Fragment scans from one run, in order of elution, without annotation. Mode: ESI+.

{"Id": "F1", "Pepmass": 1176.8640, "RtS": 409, "mass": [309.2788,561.4456,562.4557,637.4783,638.4828,638.5333,1159.8698,1176.8672], "abundance": [7,1,2,23,25,1,1,100]}

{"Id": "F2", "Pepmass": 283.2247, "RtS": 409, "mass": [69.0758,96.9478,107.0918,109.1058,114.9636,283.2239], "abundance": [13,8,3,5,34,100]}

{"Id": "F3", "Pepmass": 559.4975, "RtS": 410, "mass": [95.0897,283.2174,284.2354,285.2325,285.2458,286.2408,313.2693,314.2721,315.2734,315.2840,341.2957,370.3049,398.3343,522.4528,522.4754,524.4355,524.4696,542.3104,559.5040], "abundance": [2,3,4,7,4,10,17,14,2,5,5,3,4,4,10,9,100,8,27]}

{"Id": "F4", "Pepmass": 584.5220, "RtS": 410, "mass": [98.1053,109.1051,153.1262,225.0021,239.2261,283.2625,284.2230,311.2598,312.2617,313.2662,316.1328,339.2786,507.3239,525.3409,548.4707,549.4780,567.4887,567.5122,584.5208], "abundance": [1,1,1,1,1,1,1,7,22,14,2,1,2,1,1,29,4,1,100]}

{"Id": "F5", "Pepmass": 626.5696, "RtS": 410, "mass": [88.1138,313.2805,591.5037,591.5221,609.4209], "abundance": [100,28,68,10,19]}

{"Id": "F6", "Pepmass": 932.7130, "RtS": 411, "mass": [245.1963,275.2087,277.2196,283.2653,289.1801,291.2050,293.2109,313.2702,465.3612,505.3282,519.3862,573.4838,587.4805,589.4744,589.5002,603.4525,605.4691,613.4972,615.4390,625.4315,625.4583,641.4446,659.4503,686.4632,797.5702,820.6065,863.6660,872.5443,879.6629,881.6654,881.7014,897.6782,914.7287,915.6755,915.7205,932.7031], "abundance": [1,2,1,1,1,1,6,1,1,2,1,1,1,1,2,1,12,1,1,1,1,3,12,1,2,2,3,1,3,3,3,15,1,4,2,100]}

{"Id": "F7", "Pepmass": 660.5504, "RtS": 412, "mass": [227.2130,467.3684,660.5407], "abundance": [6,33,100]}

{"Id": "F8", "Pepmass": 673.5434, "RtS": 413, "mass": [59.0643,257.2169,381.2952,383.3194,384.3312,428.3349,588.4653,611.4327,611.4572,638.5239,664.9935,673.5437], "abundance": [20,5,3,2,10,3,21,4,4,13,9,100]}

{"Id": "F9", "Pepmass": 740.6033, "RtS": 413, "mass": [59.0637,83.0820,88.1107,213.1121,219.2078,280.2951,289.2490,309.2868,313.2760,330.2753,361.2814,362.2782,363.2813,378.2834,379.2805,421.3097,441.3197,441.3407,449.3320,467.3340,467.3682,469.3486,477.3696,479.3792,484.2773,495.3425,495.3685,497.3628,497.3827,521.4482,549.4830,588.4688,599.5361,705.5692,723.5431,740.6041], "abundance": [1,3,1,23,2,2,3,3,4,2,10,16,18,5,4,2,13,3,13,45,3,26,2,2,4,3,12,2,2,6,43,5,10,60,1,100]}

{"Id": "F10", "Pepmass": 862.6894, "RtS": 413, "mass": [184.0715,209.1108,275.2027,545.3792,547.3916,561.3637,563.3766,563.3961,601.5125,617.4484,645.4777,775.5023,827.5669,827.6400,845.6375,845.6677], "abundance": [45,9,8,27,100,11,7,35,35,4,36,13,18,41,32,9]}

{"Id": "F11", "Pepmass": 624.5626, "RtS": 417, "mass": [59.0647,60.0652,60.0718,60.0888,309.2498,326.2349,408.3131,495.2833,547.4637,589.5140,607.3940,607.4166,607.4612,607.4942], "abundance": [100,10,8,30,7,22,12,5,36,10,71,23,10,35]}

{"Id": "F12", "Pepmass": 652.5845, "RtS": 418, "mass": [88.0761,88.1145,617.5173,635.5237,652.5872], "abundance": [14,69,16,32,100]}

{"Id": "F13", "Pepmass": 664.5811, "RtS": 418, "mass": [83.0885,89.0659,100.1136,293.1690,293.1944,309.2772,319.1949,320.1992,351.2569,375.2285,376.2256,435.3421,549.4879,604.4201,604.4438,608.3903,629.5262,629.5599,647.4214,664.5809], "abundance": [3,1,27,1,1,3,5,6,2,4,4,3,5,12,4,3,2,3,1,100]}

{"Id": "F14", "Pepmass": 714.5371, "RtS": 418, "mass": [100.1143,185.0819,195.1016,313.2737,337.2751,339.2943,367.3330,378.2778,383.3161,441.3250,469.3509,469.3708,497.3844,521.4503,521.4611,551.4830,551.4953,551.5092,573.5311,599.4988,610.4275,679.5512,714.5342], "abundance": [1,2,1,1,29,2,4,14,9,13,5,2,3,6,10,1,3,17,14,3,8,4,100]}

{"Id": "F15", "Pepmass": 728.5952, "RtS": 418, "mass": [95.0912,125.1014,171.0996,171.1162,227.1283,337.2687,423.3084,427.3062,455.3372,469.3280,483.3729,521.4455,523.4647,537.4784,537.5111,587.5521,693.4518,693.5671,693.5925,711.4197,728.5945], "abundance": [1,2,3,3,20,8,4,3,40,5,27,9,27,9,3,10,6,37,3,4,100]}

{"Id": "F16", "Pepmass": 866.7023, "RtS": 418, "mass": [146.9865,261.2210,313.2737,347.2924,451.3594,493.3904,501.3798,507.3678,507.3964,517.3877,519.4379,533.3896,535.3965,537.4506,541.4171,577.5200,601.5158,617.5136,681.5759,713.5671,725.4831,771.5795,781.6014,784.5593,784.5748,784.5945,789.5999,789.6336,797.6586,813.6381,813.6756,815.6778,831.6125,831.6649,831.6980,849.6409], "abundance": [9,10,11,11,13,27,10,25,42,13,24,10,22,31,31,14,16,55,19,12,8,16,69,37,30,100,17,21,89,36,8,8,9,40,17,17]}

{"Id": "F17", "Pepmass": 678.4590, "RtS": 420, "mass": [88.1117,437.2013,493.2502,537.5252,549.3104,605.3502,605.3774,618.4178,643.4387,661.4395,678.4686], "abundance": [2,1,9,3,13,3,15,2,1,100,11]}

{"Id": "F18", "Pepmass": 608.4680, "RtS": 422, "mass": [81.0714,121.1020,123.1169,135.1158,149.1324,219.2110,237.2202,245.2266,263.2367,309.2420,311.2584,337.2744,339.2909,499.4453,573.4868,591.4978], "abundance": [1,1,1,1,1,1,2,2,4,1,73,73,3,1,100,28]}

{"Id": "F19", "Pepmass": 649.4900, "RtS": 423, "mass": [59.0644,649.4877], "abundance": [100,74]}

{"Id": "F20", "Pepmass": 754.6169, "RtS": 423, "mass": [125.0970,171.1041,227.1280,358.3133,364.2580,364.2894,365.2494,389.3116,390.3020,391.3079,435.3343,453.3210,455.3358,463.3409,467.3452,481.3536,483.3664,491.3791,509.3848,511.3937,549.4929,613.5517,719.5789,737.5726,737.5939], "abundance": [2,5,23,3,2,3,2,2,5,3,3,3,17,15,2,62,35,5,15,3,42,100,59,2,5]}

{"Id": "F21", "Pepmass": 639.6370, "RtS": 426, "mass": [88.1127,264.2656,282.2817,309.0411,453.1180,509.1793,510.1723,510.2006,510.2914,516.5165,534.5217,552.5275,566.2485,622.3112,622.4159,639.6398], "abundance": [35,4,2,2,2,5,9,6,2,6,29,5,7,58,18,100]}

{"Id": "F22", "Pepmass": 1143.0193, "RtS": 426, "mass": [516.5211,534.5181,552.5334,590.4841,1143.0065], "abundance": [7,100,73,4,22]}

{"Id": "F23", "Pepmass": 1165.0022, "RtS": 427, "mass": [574.5154,613.4775,1164.9961], "abundance": [100,87,75]}

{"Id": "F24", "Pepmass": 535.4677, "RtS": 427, "mass": [95.0862,252.2631,264.2719,265.2703,283.2799,291.1122,363.1627,440.1152,518.4265,535.4698], "abundance": [2,11,25,21,4,2,3,1,4,100]}

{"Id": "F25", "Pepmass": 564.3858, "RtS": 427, "mass": [149.1002,151.0739,161.0635,165.0939,177.0911,187.1187,190.0979,191.1052,205.1270,219.1315,415.3583,416.3644,416.3806,564.3902], "abundance": [2,37,3,2,8,2,2,21,6,8,100,8,5,72]}

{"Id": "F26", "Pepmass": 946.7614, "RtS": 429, "mass": [353.2692,597.4735,599.5103,601.5098,603.5989,611.4633,613.4791,615.5019,616.4951,617.5156,627.4507,629.4818,631.4716,631.4866,633.5027,633.5165,675.4659,755.6047,771.6078,779.6304,786.5726,793.6305,811.6432,816.6171,828.6124,875.6637,875.7007,883.6926,886.5479,893.6835,893.7200,893.7604,900.6818,911.7237,928.7403,929.7224], "abundance": [5,9,5,5,5,21,7,22,10,6,4,12,4,17,5,6,4,5,13,5,5,13,21,5,5,4,11,6,4,8,72,4,6,100,25,18]}

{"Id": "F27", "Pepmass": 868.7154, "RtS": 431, "mass": [313.2769,439.3451,449.3265,453.3337,463.3394,467.3752,477.3595,481.3838,493.3781,519.4385,521.4499,521.4676,535.3563,537.3701,543.4385,545.4224,547.4708,549.4829,559.4267,559.4501,571.4838,575.4973,683.5781,683.6095,719.5549,733.5987,773.5974,797.6111,797.6562,799.6401,799.6814,815.6370,815.6858,833.6879,851.6525,868.7083], "abundance": [2,3,3,1,4,2,6,3,4,8,2,1,2,1,6,1,6,6,1,2,4,5,2,1,3,7,2,2,4,3,14,2,9,3,2,100]}

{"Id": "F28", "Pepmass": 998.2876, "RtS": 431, "mass": [59.0698,207.0287,221.0787,267.0030,281.0526,341.0160,355.0558,355.0725,371.0999,429.0691,429.0880,445.1164,503.1066,963.2834,998.2934], "abundance": [3,2,7,4,10,11,2,15,29,2,16,15,8,26,100]}

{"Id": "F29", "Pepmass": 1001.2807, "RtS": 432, "mass": [282.0361,307.2572,309.2784,355.0719,356.0713,357.0700,358.0755,371.1021,372.1130,430.0797,431.1048,445.1274,448.1115,507.3876,692.0008,700.4656,966.2485,1001.2769], "abundance": [4,2,100,6,6,4,3,8,2,2,2,4,6,3,5,2,9,65]}

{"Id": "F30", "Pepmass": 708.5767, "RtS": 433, "mass": [69.0375,88.1140,95.0831,133.0674,237.2293,263.2214,263.2350,263.2487,265.2472,309.2815,334.1743,363.2940,385.2710,409.2873,411.3129,429.2814,435.3133,437.3220,437.3420,463.3428,465.3542,491.3686,519.4450,545.4877,547.4473,547.4780,557.4592,575.5095,640.4865,651.2210,667.2165,667.2593,673.5334,691.5359,691.5641,708.5747], "abundance": [1,13,1,1,2,2,2,3,2,2,2,3,3,7,25,3,12,14,7,24,13,7,2,2,5,23,6,2,1,4,6,4,7,26,14,100]}

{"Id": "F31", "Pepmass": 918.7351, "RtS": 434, "mass": [261.2168,277.2171,293.2120,351.2496,465.3560,545.3798,571.4745,573.4811,575.4982,587.4644,589.4799,601.4354,603.4598,605.4710,615.4991,627.4595,629.4609,645.4680,646.4457,725.5670,743.5721,751.5941,761.5806,765.5946,783.6007,785.6298,801.6148,830.6093,849.6794,849.7112,865.6852,867.6838,867.7343,883.6965,901.6961,918.7236], "abundance": [2,3,3,2,3,3,2,4,3,3,12,2,3,4,2,11,2,3,2,2,2,3,5,2,2,2,2,2,5,4,15,3,2,35,8,100]}

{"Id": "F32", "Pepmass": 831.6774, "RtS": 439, "mass": [184.0732,589.4779,630.4809,701.5329,785.6096,796.6010,813.5830,813.6266,813.6696,814.5835,814.6105,831.6843], "abundance": [18,1,1,1,2,1,2,1,1,1,1,100]}

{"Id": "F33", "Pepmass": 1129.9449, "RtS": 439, "mass": [563.4626,589.4785,1129.9473], "abundance": [44,100,35]}

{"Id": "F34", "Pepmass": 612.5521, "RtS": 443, "mass": [122.1051,238.2280,239.2341,266.2453,311.2599,312.2612,313.2638,315.2731,337.2738,339.2874,339.3062,340.2933,341.2953,355.0759,395.3096,457.0115,575.5069,576.5020,577.5085,594.5367,595.5214,612.5494], "abundance": [1,1,1,1,7,15,9,1,1,5,1,15,12,1,1,1,1,2,45,1,6,100]}

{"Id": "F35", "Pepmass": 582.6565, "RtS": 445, "mass": [109.1057,285.2363,285.2504,311.2397,311.2598,337.2684,459.4561,547.4764,564.5696,565.4855,565.5140,565.5366], "abundance": [7,41,8,3,49,18,11,100,4,12,12,30]}

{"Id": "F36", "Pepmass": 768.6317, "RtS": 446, "mass": [157.0855,213.1120,311.2552,313.2710,339.2866,439.3716,453.3555,465.3934,467.3330,469.3530,477.3556,495.3649,497.3851,505.3904,509.3729,517.4301,523.3966,523.4650,533.4089,547.4746,549.4827,549.5020,561.4439,563.4747,575.4977,577.5167,579.5174,579.5415,627.5256,627.5618,653.5451,717.6115,733.5957,751.5960,751.6262,768.6281], "abundance": [1,7,1,1,1,2,1,1,3,17,7,30,3,1,1,1,2,1,1,1,1,1,1,1,2,35,1,1,2,1,1,2,33,2,1,100]}

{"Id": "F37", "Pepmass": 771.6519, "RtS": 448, "mass": [155.1074,156.1118,177.1168,313.2755,339.2919,412.3004,412.3198,437.3298,438.3050,438.3284,439.3405,440.3365,465.3494,466.3609,467.3671,468.3783,468.4048,487.3525,493.3905,494.3903,494.4473,498.3912,515.3805,521.4557,522.4548,550.4921,577.5094,578.5236,676.5480,694.5602,705.4479,711.5997,736.6119,753.6021,753.6461,754.6364], "abundance": [5,4,3,10,6,6,4,39,7,52,31,21,60,49,25,28,5,7,22,58,11,7,31,35,100,10,13,34,21,26,11,8,93,46,12,9]}

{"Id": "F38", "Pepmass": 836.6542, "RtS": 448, "mass": [313.2739,467.3622,491.3730,503.3684,505.3932,507.3941,519.3716,521.3939,529.3739,536.3874,537.3806,539.3912,545.3643,545.3868,547.4167,562.3741,563.3951,565.4006,575.4982,577.5010,577.5264,591.4976,599.4936,603.5265,651.5273,753.5999,770.6453,783.6168,783.6534,785.6306,801.6061,801.6279,801.6561,802.6289,819.6367,836.6520], "abundance": [3,1,3,2,1,1,2,2,2,1,6,9,1,2,1,1,19,2,14,1,1,1,3,3,3,5,2,4,1,4,2,1,2,1,3,100]}

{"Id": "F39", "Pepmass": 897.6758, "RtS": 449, "mass": [453.3605,467.3756,468.3832,477.3528,478.3729,491.3845,492.3761,505.3785,506.3963,547.4685,548.4751,564.4646,571.4731,572.4764,575.5010,576.4906,578.5257,587.4703,599.5173,600.5234,606.5010,644.4561,716.5611,733.6089,734.5997,762.6458,795.5830,809.5659,809.6001,826.6852,828.7119,844.6810,844.7054,879.6849,879.7405,897.6785], "abundance": [4,2,4,2,3,2,2,2,2,4,3,1,2,2,2,1,2,4,1,2,1,1,1,2,3,2,2,3,2,4,23,2,7,4,1,100]}

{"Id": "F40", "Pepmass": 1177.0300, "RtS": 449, "mass": [263.2386,285.2457,311.2590,313.2740,331.2885,337.2724,339.2889,549.4891,567.5027,575.5010,584.5242,593.5092,610.5383,1177.0270], "abundance": [3,2,5,19,1,19,4,34,4,42,18,7,100,15]}

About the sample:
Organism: Homo sapiens
Time: 7 days
Method: positive ion mode
Dose: 1 uM
Material: white adipose tissue
Study: Metabolomics Workbench ST000675 - GNPS - Effects of rosiglitazone treatment on lipid composition
